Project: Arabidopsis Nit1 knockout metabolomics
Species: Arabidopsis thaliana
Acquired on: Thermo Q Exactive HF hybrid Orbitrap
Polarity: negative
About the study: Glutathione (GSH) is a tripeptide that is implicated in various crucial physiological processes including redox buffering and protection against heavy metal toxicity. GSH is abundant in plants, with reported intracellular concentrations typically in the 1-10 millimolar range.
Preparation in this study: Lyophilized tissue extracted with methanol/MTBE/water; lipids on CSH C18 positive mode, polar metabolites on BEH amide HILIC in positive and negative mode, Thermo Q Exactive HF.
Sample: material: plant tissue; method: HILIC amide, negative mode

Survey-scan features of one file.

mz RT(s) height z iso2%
131.0354 52 4.0e5 1 -
347.0074 53 3.3e5 - -
233.1546 55 1.2e6 1 -
227.8922 55 7.4e5 - -
109.9985 55 3.7e5 - -
93.0084 55 7.6e5 - -
84.9854 55 7.2e5 - -
65.0132 56 3.5e6 1 -
119.0240 56 7.4e5 1 -
458.1035 56 6.0e5 1 -
117.0447 56 5.1e5 - -
147.0303 56 4.7e5 - -
123.0012 56 4.1e5 - -
473.2832 56 2.7e5 1 -
118.0400 56 3.0e6 1 -
142.0401 56 1.5e6 1 -
156.0559 56 1.0e6 1 -
188.0282 56 6.1e5 - -
170.0716 56 3.3e5 - -
203.0393 56 3.2e5 - -
168.0560 56 2.6e5 - -
100.9324 57 3.1e6 - -
144.0557 57 2.3e6 1 -
197.8075 57 2.1e6 1 45
195.8104 57 1.6e6 1 -
144.9225 57 9.4e5 - -
89.0133 57 7.9e5 - -
140.0244 57 4.0e5 - -
183.0670 57 3.9e5 - -
209.9487 57 2.9e5 - -
65.9972 57 2.7e5 - -
178.0615 57 2.6e5 - -
105.0213 57 2.6e5 - -
116.9274 57 9.8e5 - -
353.9100 57 8.9e5 - -
239.0597 57 7.9e5 - -
239.1289 57 7.8e5 1 -
132.8668 57 6.4e5 - -
151.9472 57 4.9e5 - -
197.0087 57 4.0e5 1 -
101.9326 57 3.5e5 - -
153.8677 57 3.3e5 - -
226.9962 57 3.0e5 - -
355.9055 57 2.6e5 - -
107.0239 58 2.8e6 1 -
211.1337 58 2.9e5 - -
183.1020 58 7.5e5 - -
191.0192 58 4.0e5 - -
158.0715 58 3.3e5 1 -
417.0624 59 7.0e5 - -
105.0446 59 6.0e5 1 -
83.9901 59 4.7e5 - -
146.0714 59 3.3e5 - -
132.0557 59 2.2e6 1 -
169.0400 59 1.6e6 1 -
187.0507 59 9.6e5 - -
108.0192 59 7.4e5 - -
131.0353 59 5.4e5 - -
171.0669 59 5.3e5 - -
91.0025 60 1.8e6 - -
125.0168 60 1.3e6 1 -
321.2107 60 1.2e6 1 -
185.0173 60 1.1e6 - -
88.9690 60 1.1e6 - -
157.0511 60 9.1e5 1 12
134.0713 60 7.0e5 1 -
145.0510 60 6.0e5 1 -
294.0194 60 5.0e5 - -
226.8511 60 4.2e5 - -
228.8482 60 3.8e5 - -
160.0507 60 2.8e5 - -
163.9074 60 2.7e5 - -
120.0556 60 3.7e6 1 -
113.0167 60 3.3e6 1 4
116.0243 60 2.1e6 1 -
159.0668 60 1.1e6 1 4
82.0286 60 6.6e5 - -
123.0553 60 6.2e5 - -
239.0925 60 5.9e5 1 -
94.0286 60 4.7e5 - -
143.0354 60 4.6e5 1 23
267.1241 60 4.5e5 - -
169.0512 60 4.4e5 1 21
133.0397 60 3.3e5 - -
307.1951 60 3.3e5 - -
146.0350 60 3.2e5 - -
211.0973 60 2.6e5 - -
134.0349 60 1.7e6 1 -
148.0507 60 8.6e5 1 -
162.0408 60 6.1e5 - -
211.0245 60 5.4e5 - -
151.1119 60 4.5e5 - -
155.0354 60 2.8e5 - -
195.1022 61 4.9e5 - -
111.0011 61 3.1e5 - -
120.0192 61 6.7e5 - -
131.0007 61 4.4e5 - -
210.0083 62 2.2e6 1 13
98.0235 62 9.1e5 1 -
121.0283 62 4.0e5 - -
80.0242 62 2.8e5 - -
122.0349 62 2.8e6 1 -
69.0081 62 4.8e5 - -
208.9692 62 4.1e5 - -
134.8936 62 3.1e5 - -
95.0239 63 3.0e6 1 -
272.0060 63 1.7e6 1 9
264.8301 63 1.7e6 - -
309.1744 63 9.3e5 1 -
151.0504 63 3.5e5 - -
218.8170 63 2.9e5 - -
111.9282 63 2.8e5 - -
112.9361 63 2.7e5 - -
92.0242 63 2.4e6 1 -
145.0510 63 7.1e5 - -
119.0240 63 6.2e5 - -
341.1046 63 5.8e5 1 -
158.9240 64 2.3e6 - -
158.9002 64 7.0e5 - -
160.9199 64 3.6e5 - -
155.9056 64 2.9e5 - -
178.8797 64 2.4e6 1 41
121.0284 64 2.4e6 1 -
138.9396 64 9.6e5 - -
285.8410 64 6.6e5 - -
231.8562 64 6.5e5 - -
200.8806 64 5.0e5 - -
311.1690 64 4.7e5 1 -
201.8760 64 3.5e5 - -
227.8654 64 3.4e5 - -
154.9136 64 2.7e5 - -
162.9816 64 8.3e5 - -
268.0367 64 7.9e5 1 -
191.0344 64 4.6e5 - -
97.0395 64 3.4e5 - -
171.1019 64 3.0e5 - -
264.8300 65 1.7e6 - -
307.9222 65 1.7e6 1 22
206.8542 65 9.4e5 - -
266.8268 65 6.5e5 - -
353.2007 65 4.0e5 - -
150.0010 65 3.8e5 - -
208.8508 65 3.3e5 - -
61.9870 65 2.8e6 - -
241.8235 65 6.9e5 - -
243.8204 65 4.8e5 - -
107.0239 66 3.7e6 1 10
339.2655 66 2.6e6 1 4
299.0345 66 1.4e6 1 -
183.8477 66 6.7e5 - -
218.8169 66 6.2e5 - -
220.8139 66 5.6e5 - -
278.8286 66 4.7e5 - -
185.8447 66 4.3e5 - -
176.8741 66 4.0e5 - -
166.0501 66 3.5e5 - -
280.8256 66 3.1e5 - -
242.1762 66 2.7e5 1 -
160.9036 66 2.6e5 - -
100.9324 66 2.8e6 - -
116.9274 66 8.6e5 - -
144.9225 66 8.5e5 - -
402.2613 66 6.2e5 1 -
375.2424 66 4.1e5 - -
133.0132 66 3.5e5 - -
101.9326 66 3.4e5 1 -
98.0236 67 1.6e6 1 -
255.8223 67 8.8e5 - -
257.8193 67 8.6e5 - -
387.0517 67 7.1e5 1 13
115.9196 67 6.4e5 - -
164.0112 67 5.0e5 - -
255.0544 67 3.3e5 - -
155.8732 67 3.0e5 - -
101.0232 67 3.8e6 1 -
160.8411 67 7.5e5 1 96
213.0402 67 4.8e5 - -
124.9805 67 3.2e5 - -
259.8164 67 3.0e5 - -
131.0354 67 2.9e5 - -
106.0399 68 2.0e6 1 9
120.0556 68 1.7e6 1 -
290.0422 68 1.2e6 1 -
112.9845 68 4.5e5 - -
187.8604 68 4.3e5 - -
241.9762 68 3.3e5 - -
136.0394 68 2.9e5 - -
397.2268 68 2.9e5 - -
189.8574 68 2.8e5 - -
92.0242 68 9.7e5 - -
119.9459 68 3.5e5 - -
72.9918 69 2.3e6 1 -
146.9957 69 3.0e5 - -
99.0076 69 2.8e6 1 -
84.0078 69 2.8e6 1 -
139.9979 69 4.6e5 - -
221.0816 69 2.8e5 - -
347.0259 70 2.8e6 1 -
115.0025 70 2.3e6 1 -
154.9977 70 1.1e6 1 -
